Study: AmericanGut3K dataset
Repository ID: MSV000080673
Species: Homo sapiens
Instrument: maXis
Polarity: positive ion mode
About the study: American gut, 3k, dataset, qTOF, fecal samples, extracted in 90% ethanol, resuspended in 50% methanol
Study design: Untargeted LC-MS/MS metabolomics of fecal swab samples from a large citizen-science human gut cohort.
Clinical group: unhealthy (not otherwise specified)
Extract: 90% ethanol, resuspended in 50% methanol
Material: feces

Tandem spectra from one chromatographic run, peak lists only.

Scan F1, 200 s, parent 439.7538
M/Z:
89.0592, 133.0846, 177.1110, 166.0888, 188.1015, 144.0744, 210.1158, 124.0787, 221.1370, 232.1284, 199.1245, 428.7648, 134.0875, 175.0954
Int.:
100, 87, 55, 43, 34, 20, 20, 15, 13, 13, 12, 11, 10, 10

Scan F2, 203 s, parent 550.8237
M/Z:
133.0846, 542.3127, 89.0590, 542.8110, 177.1103, 539.8363, 531.3141, 543.3121, 540.3377, 531.8203, 393.2130, 481.2603, 221.1353, 101.0582
Int.:
100, 80, 77, 37, 34, 24, 22, 18, 15, 15, 13, 12, 11, 11

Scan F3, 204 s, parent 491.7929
M/Z:
89.0591, 133.0851, 483.2804, 177.1113, 483.7814, 480.8001, 166.0901, 188.1029, 232.1297, 221.1338, 254.1409, 144.0752, 472.2886, 243.1500
Int.:
100, 83, 46, 42, 25, 23, 22, 22, 21, 19, 19, 18, 16, 15

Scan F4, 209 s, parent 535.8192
M/Z:
133.0845, 89.0591, 527.3049, 177.1111, 535.8164, 525.3300, 527.8073, 524.8287, 210.1151, 166.0892, 193.0483, 144.0765, 254.1431, 533.3387
Int.:
100, 71, 59, 48, 42, 36, 35, 30, 26, 21, 20, 16, 16, 15

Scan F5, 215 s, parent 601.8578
M/Z:
601.8573, 133.0852, 89.0591, 593.3445, 177.1109, 593.8515, 599.8810, 590.8707, 591.3698, 599.3776, 210.1167, 232.1293, 188.1032, 594.3499
Int.:
100, 72, 64, 59, 50, 37, 34, 34, 33, 22, 19, 15, 14, 14

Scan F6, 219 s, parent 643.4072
M/Z:
89.0584, 643.4077, 133.0846, 177.1115, 637.3726, 634.8937, 635.3963, 635.9026, 221.1364, 637.8775, 636.3947, 144.0766, 124.0798, 339.7180
Int.:
100, 98, 92, 62, 52, 46, 39, 22, 21, 18, 16, 15, 10, 9

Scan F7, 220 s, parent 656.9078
M/Z:
133.0845, 89.0591, 177.1114, 655.3539, 656.9054, 221.1371, 210.1157, 188.1029, 265.1648, 232.1284, 295.6874, 199.1221, 283.1759, 144.0788
Int.:
100, 64, 54, 31, 20, 19, 15, 13, 13, 12, 10, 10, 10, 9

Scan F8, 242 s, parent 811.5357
M/Z:
405.2636, 387.2525, 369.2419, 406.2672, 371.2571, 388.2554, 353.2459, 341.2473, 370.2450, 323.2378, 351.2327, 389.2656, 335.2362, 342.2516
Int.:
100, 73, 52, 28, 23, 19, 17, 16, 14, 13, 12, 9, 6, 5

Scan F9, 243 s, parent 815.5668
M/Z:
355.2626, 373.2728, 356.2664, 391.2825, 374.2763, 371.2571, 405.2639, 353.2468, 387.2540, 337.2511, 369.2421, 213.1630, 389.2672, 335.2355
Int.:
100, 60, 24, 17, 16, 13, 13, 10, 8, 7, 6, 5, 5, 5

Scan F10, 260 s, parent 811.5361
M/Z:
353.2469, 389.2682, 371.2568, 369.2415, 335.2359, 354.2507, 387.2530, 390.2699, 271.1685, 811.5364, 351.2323, 245.1529, 372.2612, 317.2261
Int.:
100, 66, 43, 34, 32, 24, 22, 17, 16, 16, 12, 11, 10, 9

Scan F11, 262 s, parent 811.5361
M/Z:
407.2779, 353.2469, 405.2637, 389.2676, 369.2412, 371.2571, 387.2523, 408.2825, 335.2354, 354.2502, 406.2663, 243.1371, 351.2315, 390.2728
Int.:
100, 99, 73, 65, 57, 43, 41, 26, 23, 22, 21, 20, 19, 14

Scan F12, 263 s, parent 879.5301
M/Z:
407.2767, 357.2772, 405.2632, 353.2476, 371.2558, 369.2376, 358.2817, 387.2578, 408.2810, 389.2634, 243.1406, 307.2392, 781.5634, 631.3028
Int.:
100, 92, 83, 55, 42, 35, 26, 26, 26, 23, 22, 18, 17, 17

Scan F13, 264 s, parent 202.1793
M/Z:
202.1812, 174.1852, 184.1705, 179.1422, 185.1503, 156.1763, 115.0530, 131.0827, 190.0894, 141.0882, 141.9749
Int.:
100, 81, 31, 7, 7, 6, 5, 5, 5, 4, 4

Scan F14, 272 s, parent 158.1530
M/Z:
158.1523, 135.9460
Int.:
100, 4

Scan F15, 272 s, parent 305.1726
M/Z:
305.1700, 125.1319, 303.1572, 151.1410, 95.0884, 143.1021, 227.1639, 151.0335, 97.0657, 263.1613, 107.0799, 123.0257, 249.2135, 141.9747
Int.:
100, 14, 14, 12, 11, 11, 11, 10, 9, 9, 8, 8, 8, 8

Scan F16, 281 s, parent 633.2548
M/Z:
633.2595, 299.1382, 300.1434, 429.1655, 588.2905, 257.1253, 205.0988, 301.1541, 255.1072, 303.1252, 133.0851, 273.1159, 285.1200, 349.2169
Int.:
100, 69, 11, 7, 7, 6, 6, 6, 6, 6, 6, 5, 5, 5

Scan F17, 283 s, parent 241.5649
M/Z:
142.0677, 190.0318, 188.0720, 101.0054, 102.0368, 119.0170, 211.0875, 143.0681, 120.0416, 219.1169, 178.0286, 173.0712, 112.0221, 123.0903
Int.:
100, 78, 56, 31, 17, 12, 12, 11, 10, 10, 10, 10, 9, 9

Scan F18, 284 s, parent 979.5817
M/Z:
587.2870, 299.1373, 588.2886, 589.2946, 300.1393, 583.2584
Int.:
100, 39, 36, 10, 6, 6

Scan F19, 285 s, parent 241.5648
M/Z:
142.0679, 190.0295, 188.0728, 101.0035, 211.0883, 191.0328, 142.0287, 181.1590, 120.0448, 124.0236, 187.0650, 135.0840, 81.0694, 106.0517
Int.:
100, 97, 78, 33, 21, 15, 12, 11, 11, 10, 10, 9, 9, 8

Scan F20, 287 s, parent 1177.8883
M/Z:
357.2779, 358.2817, 375.2883, 785.5944, 767.5847, 749.5721, 786.5934, 768.5845
Int.:
100, 25, 14, 9, 7, 6, 6, 4

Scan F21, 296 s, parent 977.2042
M/Z:
355.2619, 373.2728, 781.5615, 782.5653, 356.2662, 391.2835, 337.2517, 374.2771, 783.5687, 151.1111, 338.2557, 392.2846, 409.2943, 763.5529
Int.:
100, 77, 62, 32, 26, 23, 21, 18, 10, 7, 7, 6, 6, 5

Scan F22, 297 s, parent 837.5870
M/Z:
429.2994, 447.3109, 430.3029, 448.3139, 431.3106, 411.2873, 463.2118, 413.3017, 393.2820, 373.2745, 449.3211, 286.1925, 835.4872
Int.:
100, 42, 33, 17, 14, 12, 10, 8, 6, 5, 4, 4, 4

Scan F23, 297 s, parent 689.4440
M/Z:
355.2622, 373.2721, 356.2641, 391.2831, 374.2768, 337.2511, 151.1108, 159.1149, 133.0994, 175.1462, 199.1455, 201.1612, 147.1146, 338.2587
Int.:
100, 65, 28, 26, 17, 16, 9, 8, 6, 6, 6, 6, 6, 5

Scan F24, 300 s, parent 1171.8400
M/Z:
391.2836, 373.2730, 355.2625, 781.5614, 782.5646, 337.2520, 392.2867, 374.2768, 356.2658, 783.5701, 338.2541, 393.2903
Int.:
100, 90, 87, 65, 34, 28, 26, 24, 21, 9, 6, 4

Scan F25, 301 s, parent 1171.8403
M/Z:
391.2846, 373.2731, 355.2620, 781.5615, 782.5661, 337.2524, 374.2758, 392.2875, 356.2651, 783.5681, 338.2549, 319.2420
Int.:
100, 93, 87, 87, 46, 23, 23, 22, 19, 15, 7, 4

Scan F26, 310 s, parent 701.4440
M/Z:
389.2672, 353.2473, 390.2721, 335.2375, 371.2578, 354.2475, 407.2784, 372.2610, 391.2755, 336.2396
Int.:
100, 38, 31, 23, 21, 12, 7, 7, 5, 4

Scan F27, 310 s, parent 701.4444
M/Z:
389.2688, 353.2458, 371.2573, 390.2705, 335.2362, 354.2471, 372.2614, 391.2772, 407.2774
Int.:
100, 32, 22, 21, 13, 7, 6, 5, 4

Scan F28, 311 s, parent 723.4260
M/Z:
411.2511, 412.2528, 413.2634, 389.2650, 445.2299
Int.:
100, 29, 10, 5, 4

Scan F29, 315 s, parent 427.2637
M/Z:
285.2419, 286.2455, 408.2528, 254.2446, 365.2073, 216.0631, 427.2587, 165.0897, 85.1008
Int.:
100, 17, 14, 10, 9, 8, 7, 6, 5

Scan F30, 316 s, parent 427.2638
M/Z:
285.2417, 286.2417, 365.2037, 254.2455, 425.2643, 408.2522, 185.1315, 247.1636, 165.0891, 211.2072, 193.0132, 137.0596, 265.1958
Int.:
100, 18, 13, 10, 9, 7, 6, 6, 6, 5, 5, 4, 4

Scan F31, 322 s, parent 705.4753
M/Z:
357.2765, 355.2625, 373.2731, 358.2827, 337.2537, 356.2663, 374.2730, 375.2861, 339.2664, 247.1673, 235.1682, 215.1801
Int.:
100, 46, 40, 27, 14, 11, 9, 7, 6, 5, 5, 4

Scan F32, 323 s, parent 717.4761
M/Z:
373.2736, 355.2626, 357.2779, 337.2514, 374.2783, 356.2664, 375.2798, 358.2812, 319.2421, 261.1835, 338.2567, 339.2618, 285.2201, 213.1616
Int.:
100, 94, 30, 30, 30, 24, 6, 6, 5, 5, 5, 4, 4, 4

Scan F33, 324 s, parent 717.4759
M/Z:
355.2632, 373.2728, 337.2519, 356.2657, 374.2791, 357.2779, 319.2414, 225.1633, 338.2602, 213.1642, 175.1463, 358.2772
Int.:
100, 92, 34, 20, 18, 16, 8, 6, 6, 6, 5, 4

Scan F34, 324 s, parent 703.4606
M/Z:
373.2739, 355.2618, 337.2512, 356.2670, 374.2754, 357.2730, 338.2545, 345.2033, 213.1634, 145.0998, 247.1676, 225.1601, 169.1021, 645.3157
Int.:
100, 85, 37, 26, 23, 12, 7, 6, 5, 5, 5, 5, 5, 5

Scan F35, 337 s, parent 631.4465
M/Z:
199.1678, 631.4451, 613.4143, 200.1712, 133.0859, 89.0583
Int.:
100, 19, 13, 11, 6, 5

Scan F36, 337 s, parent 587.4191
M/Z:
199.1682, 200.1708, 569.3882, 587.4169, 133.0826, 89.0595, 570.3886
Int.:
100, 16, 13, 12, 5, 5, 5

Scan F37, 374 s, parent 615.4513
M/Z:
227.1995, 615.4507, 597.4203, 133.0851, 228.2026, 89.0594, 177.1115, 221.1375, 598.4233, 612.4161, 291.2312, 606.3777, 265.1641, 243.1517
Int.:
100, 22, 21, 18, 16, 13, 12, 9, 7, 5, 5, 5, 4, 4

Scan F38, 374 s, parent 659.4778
M/Z:
227.1995, 133.0854, 659.4786, 89.0593, 228.2030, 641.4470, 177.1119, 656.4431, 221.1379, 291.2311, 247.2040, 656.9445
Int.:
100, 17, 17, 16, 13, 12, 9, 7, 6, 4, 4, 4

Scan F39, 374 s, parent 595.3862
M/Z:
227.1997, 133.0848, 89.0591, 228.2032, 177.1106, 221.1368, 593.3813, 592.8776, 291.2304, 121.0639, 243.1513
Int.:
100, 17, 14, 13, 12, 8, 7, 7, 5, 4, 4

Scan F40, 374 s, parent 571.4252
M/Z:
227.1997, 553.3953, 228.2029, 571.4244, 133.0852, 89.0594, 177.1117, 554.3975
Int.:
100, 16, 16, 10, 9, 8, 7, 6

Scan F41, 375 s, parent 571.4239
M/Z:
227.1997, 553.3943, 228.2032, 571.4240, 133.0856, 89.0594, 554.3986, 177.1109
Int.:
100, 17, 16, 11, 8, 8, 6, 5

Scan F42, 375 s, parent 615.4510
M/Z:
227.1997, 228.2027, 615.4499, 597.4208, 133.0850, 89.0593, 177.1116, 598.4256
Int.:
100, 17, 13, 13, 13, 11, 6, 6

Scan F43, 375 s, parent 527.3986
M/Z:
227.1996, 509.3690, 228.2037, 133.0854, 527.3965, 89.0591, 510.3719
Int.:
100, 18, 14, 6, 6, 5, 5

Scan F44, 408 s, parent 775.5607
M/Z:
255.2308, 775.5668, 256.2334, 133.0851, 89.0585, 177.1124, 757.5314
Int.:
100, 28, 17, 13, 7, 5, 5

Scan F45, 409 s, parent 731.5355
M/Z:
255.2310, 731.5376, 256.2350, 133.0843, 713.5067, 89.0597, 311.2736, 491.3340, 611.3773, 671.4081
Int.:
100, 20, 18, 10, 10, 9, 8, 5, 5, 4

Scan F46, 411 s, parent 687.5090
M/Z:
255.2312, 256.2336, 687.5101, 669.4797, 133.0854, 89.0594, 670.4792
Int.:
100, 21, 20, 8, 7, 5, 5

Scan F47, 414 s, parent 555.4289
M/Z:
255.2305, 256.2358, 537.3992, 555.4301, 89.0595, 538.4060
Int.:
100, 17, 14, 7, 4, 4

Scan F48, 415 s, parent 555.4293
M/Z:
255.2308, 537.4041, 256.2357, 553.3346, 555.4285, 538.4036
Int.:
100, 16, 15, 14, 7, 5

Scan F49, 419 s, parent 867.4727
M/Z:
867.4768, 865.4955, 807.4554, 627.3868, 687.4130, 747.4308, 567.3672, 507.3516, 863.4813, 864.4840, 805.4689, 808.4509, 863.5298, 809.4470
Int.:
100, 23, 14, 10, 9, 9, 9, 8, 7, 6, 6, 5, 5, 4

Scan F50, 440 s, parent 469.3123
M/Z:
469.3135, 283.2610, 466.5533, 109.1012, 467.3095, 423.3602, 149.1290, 449.3609, 466.3625, 223.1336, 406.3433, 159.0922, 188.0348, 339.2230
Int.:
100, 16, 6, 5, 4, 4, 3, 3, 3, 2, 2, 2, 2, 2

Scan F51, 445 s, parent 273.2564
M/Z:
273.2593, 149.1312, 217.1940, 95.0847, 177.1628, 271.3199, 81.0690, 189.1599, 161.1283, 121.1014, 123.1161, 109.0993, 133.1005, 242.1619
Int.:
100, 45, 34, 33, 27, 26, 25, 24, 22, 19, 19, 18, 15, 14

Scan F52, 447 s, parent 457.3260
M/Z:
165.0903, 455.2974, 441.3328, 457.3278, 423.3263, 205.1217, 123.1179, 166.0918, 203.1035, 159.1147, 233.1521, 289.2480, 412.3370, 137.0968
Int.:
100, 32, 15, 9, 8, 8, 8, 7, 7, 6, 6, 6, 6, 6

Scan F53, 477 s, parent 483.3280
M/Z:
483.3291, 257.2249, 121.0647, 481.3446, 197.1101, 171.1134, 227.1686, 313.2640, 480.5308, 364.3320, 424.3154, 289.2268, 113.0858, 369.3132
Int.:
100, 5, 5, 5, 5, 5, 5, 5, 5, 5, 4, 4, 4, 4

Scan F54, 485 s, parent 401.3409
M/Z:
401.3430, 109.1017, 93.0691, 399.2802, 227.1189, 312.3038, 226.1779, 253.1952, 383.3305, 83.0832, 365.3246, 399.3483, 197.1389, 247.2371
Int.:
100, 9, 8, 7, 5, 5, 5, 5, 5, 5, 5, 5, 4, 4

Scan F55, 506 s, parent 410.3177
M/Z:
410.3174, 151.0752, 191.1027, 150.0671, 189.0885, 121.0989, 206.1294, 133.0985, 218.1274, 123.1153, 161.1320, 95.0842, 408.3401, 177.0885
Int.:
100, 79, 17, 15, 13, 13, 9, 9, 8, 8, 6, 5, 5, 4

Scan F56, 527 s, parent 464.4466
M/Z:
464.4488, 264.2666, 282.2775, 265.2656, 266.2789, 149.0602, 309.2623, 462.4501, 89.0600, 200.2037, 221.2243, 293.2048, 95.0849, 191.1435
Int.:
100, 73, 29, 27, 15, 14, 12, 10, 10, 10, 10, 10, 9, 9

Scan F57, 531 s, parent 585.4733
M/Z:
585.4668, 583.4526, 582.4353, 146.1129, 149.1355, 243.9434, 205.1616, 464.4540, 137.1314, 95.0319, 355.2371, 165.0917, 183.1820, 496.9802
Int.:
100, 57, 9, 7, 6, 6, 5, 5, 5, 5, 5, 4, 4, 4

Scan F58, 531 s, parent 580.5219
M/Z:
578.4973, 559.4682, 264.2716, 562.5178, 561.5128, 561.4852, 365.1816, 577.3878, 137.1299, 282.2747, 563.5064, 101.0957, 560.5001, 580.5205
Int.:
100, 66, 62, 53, 45, 36, 36, 36, 34, 33, 31, 30, 27, 27

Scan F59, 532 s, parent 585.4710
M/Z:
585.4672, 583.4549, 582.4299, 547.5124, 558.0052, 283.2620, 95.0868, 313.2586, 555.3533, 123.0327, 177.1715, 322.6932, 108.0915, 193.1542
Int.:
100, 99, 11, 10, 9, 8, 8, 8, 6, 6, 6, 6, 6, 6

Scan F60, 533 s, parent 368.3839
M/Z:
368.3886, 144.1368, 366.3719, 88.0801, 241.1815, 183.1219, 366.3253, 145.0965, 257.1057, 183.1897, 186.1868, 298.2668, 268.9758
Int.:
100, 13, 5, 3, 3, 2, 2, 2, 2, 2, 2, 1, 1

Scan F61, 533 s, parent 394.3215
M/Z:
251.1788, 376.3111, 249.1618, 195.1179, 252.1839, 209.1292, 157.1018, 377.3160, 375.3071, 227.1402, 179.0845, 181.0997, 196.1232, 210.1367
Int.:
100, 87, 45, 35, 34, 28, 26, 26, 20, 19, 18, 16, 15, 14

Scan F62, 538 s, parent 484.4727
M/Z:
466.4624, 484.4766, 284.2940, 266.2813, 449.4549, 256.2695, 467.4752, 302.3015, 200.1985, 448.4327, 89.0601, 217.1100, 482.2738, 83.0863
Int.:
100, 85, 46, 19, 16, 14, 13, 13, 12, 10, 10, 10, 9, 9

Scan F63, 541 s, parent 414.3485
M/Z:
414.3489, 151.0744, 191.1053, 150.0666, 152.0793, 177.0897, 205.1216, 165.0904, 123.0798
Int.:
100, 51, 14, 9, 7, 4, 3, 3, 2

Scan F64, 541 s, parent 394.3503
M/Z:
394.3493, 134.0947, 268.1786, 95.0844, 392.7911, 195.1195, 236.1188, 213.1625, 253.1560, 285.2555, 284.2058, 294.2398, 269.2270, 322.2517
Int.:
100, 13, 7, 6, 6, 6, 6, 5, 5, 5, 5, 5, 5, 4

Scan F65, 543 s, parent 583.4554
M/Z:
583.4534, 580.3884, 341.3190, 97.0996, 465.4648, 233.1821, 580.5540, 554.0702, 143.0825, 349.3473, 531.5193, 205.1559, 285.8492, 401.4224
Int.:
100, 5, 5, 5, 5, 4, 4, 4, 3, 3, 3, 3, 3, 3

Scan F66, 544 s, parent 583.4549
M/Z:
583.4537, 580.3856, 117.0826, 239.1478, 323.2754, 109.1030, 580.4323, 581.4489, 559.0208, 465.4753, 270.2733, 553.4697, 580.5164, 127.1149
Int.:
100, 7, 6, 6, 5, 5, 5, 5, 5, 4, 4, 4, 4, 4

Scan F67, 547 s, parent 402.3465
M/Z:
402.3480, 137.0581, 177.0894, 136.0506, 138.0653, 150.0659, 151.0742, 163.0766, 139.0688, 191.1063, 400.3083, 400.3682, 121.0648, 149.1000
Int.:
100, 49, 33, 19, 17, 6, 5, 5, 5, 5, 4, 4, 3, 3

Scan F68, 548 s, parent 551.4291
M/Z:
534.4866, 262.2516, 91.0533, 516.4746, 269.2473, 535.4871, 250.2511, 263.2517, 280.2610, 115.0742, 270.2519, 517.4868, 549.4044, 117.0900
Int.:
100, 95, 35, 33, 26, 23, 18, 15, 14, 10, 10, 9, 7, 6

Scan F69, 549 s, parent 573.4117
M/Z:
573.4147, 227.1992, 554.5123, 282.2780, 264.2669, 300.2899, 555.5163, 536.5143, 283.2818, 367.3598, 265.2557, 519.4880, 254.2823, 537.5056
Int.:
100, 58, 30, 24, 17, 14, 10, 10, 8, 6, 4, 4, 4, 4

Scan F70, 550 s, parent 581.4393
M/Z:
581.4395, 367.3553
Int.:
100, 1

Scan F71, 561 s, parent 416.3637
M/Z:
416.3626, 151.0732, 152.0795, 191.1052, 150.0671, 178.0937, 177.0886, 414.3848, 206.1299, 309.2614, 355.3464, 387.3197, 163.1538, 187.1123
Int.:
100, 82, 29, 17, 15, 12, 10, 8, 5, 5, 5, 5, 4, 4

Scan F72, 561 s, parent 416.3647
M/Z:
416.3646, 151.0745, 191.1046, 150.0662, 152.0792, 205.1209, 177.0883, 192.1092, 165.0869, 265.8934
Int.:
100, 61, 21, 11, 10, 7, 6, 4, 4, 2

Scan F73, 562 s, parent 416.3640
M/Z:
416.3643, 151.0745, 191.1062, 150.0666, 152.0800, 177.0917, 123.0775, 164.0815, 205.1208
Int.:
100, 51, 13, 12, 7, 3, 2, 2, 2

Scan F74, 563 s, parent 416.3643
M/Z:
416.3640, 151.0746, 191.1064, 150.0677, 152.0792, 177.0912
Int.:
100, 57, 12, 10, 9, 4

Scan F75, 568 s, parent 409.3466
M/Z:
409.3475, 109.0651, 83.0849, 121.0646, 407.3683, 185.1265, 85.1044, 199.1449, 260.1781, 133.1010, 137.1315, 197.1353, 299.2839, 286.2198
Int.:
100, 15, 13, 12, 10, 10, 9, 8, 8, 7, 7, 7, 7, 7

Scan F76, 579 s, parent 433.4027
M/Z:
98.9838, 165.0897, 431.3806, 116.9937, 433.4059, 430.3707, 205.1233, 220.1355, 98.9635, 149.0834
Int.:
100, 33, 31, 16, 15, 10, 7, 6, 5, 4

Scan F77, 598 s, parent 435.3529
M/Z:
98.9833, 116.9977, 267.1701
Int.:
100, 10, 6

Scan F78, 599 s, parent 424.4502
M/Z:
424.4548, 173.1704, 172.1656, 229.1962, 252.0470, 217.1934, 422.3676
Int.:
100, 8, 6, 6, 6, 5, 4

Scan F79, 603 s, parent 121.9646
M/Z:
121.9657, 108.9447
Int.:
100, 5

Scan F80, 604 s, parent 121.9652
M/Z:
121.9655, 122.0949, 122.0689
Int.:
100, 10, 5

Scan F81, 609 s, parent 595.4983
M/Z:
595.4944, 97.1029, 239.1713, 165.0892, 158.1925, 284.2722, 555.4244, 593.4514, 379.3376, 556.4401, 593.6057
Int.:
100, 12, 9, 8, 8, 8, 8, 7, 6, 6, 6

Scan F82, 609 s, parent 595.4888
M/Z:
595.4926, 165.0806, 310.3169, 101.0675, 593.5226, 329.2820, 191.0795, 283.2824, 593.3689, 170.0829, 577.5168, 592.5876, 593.6008, 587.9742
Int.:
100, 15, 13, 10, 9, 9, 8, 7, 7, 7, 7, 7, 7, 6

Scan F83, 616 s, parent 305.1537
M/Z:
305.1559, 212.2387, 303.1019, 303.1430
Int.:
100, 14, 7, 5

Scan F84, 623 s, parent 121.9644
M/Z:
121.9636, 122.0946, 122.0786
Int.:
100, 6, 5

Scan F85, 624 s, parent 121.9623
M/Z:
121.9650, 122.0999
Int.:
100, 12

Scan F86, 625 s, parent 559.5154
M/Z:
559.5204, 165.0903, 515.3238, 124.0887, 556.3732, 167.0696, 242.2407, 515.3597, 542.4101, 469.3168, 429.3601, 130.1560
Int.:
100, 18, 11, 9, 8, 6, 6, 6, 6, 6, 5, 5

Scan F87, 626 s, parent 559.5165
M/Z:
559.5201, 557.8329, 429.9564, 279.2216, 457.2921, 138.1328, 415.2051, 557.4662, 115.0764, 252.1985, 399.2186, 203.1247, 557.1782, 556.3777
Int.:
100, 1, 1, 1, 1, 1, 1, 1, 1, 1, 1, 1, 1, 1

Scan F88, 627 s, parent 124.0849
M/Z:
124.0862, 123.0917, 123.9634, 123.1338
Int.:
100, 20, 16, 4

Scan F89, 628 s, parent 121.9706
M/Z:
121.9647, 122.0950, 121.0748, 122.0723
Int.:
100, 16, 5, 5

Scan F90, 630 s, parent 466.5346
M/Z:
466.5381, 267.1564, 343.0403, 268.3018, 177.1154, 428.3754, 464.4140
Int.:
100, 14, 10, 7, 6, 6, 6
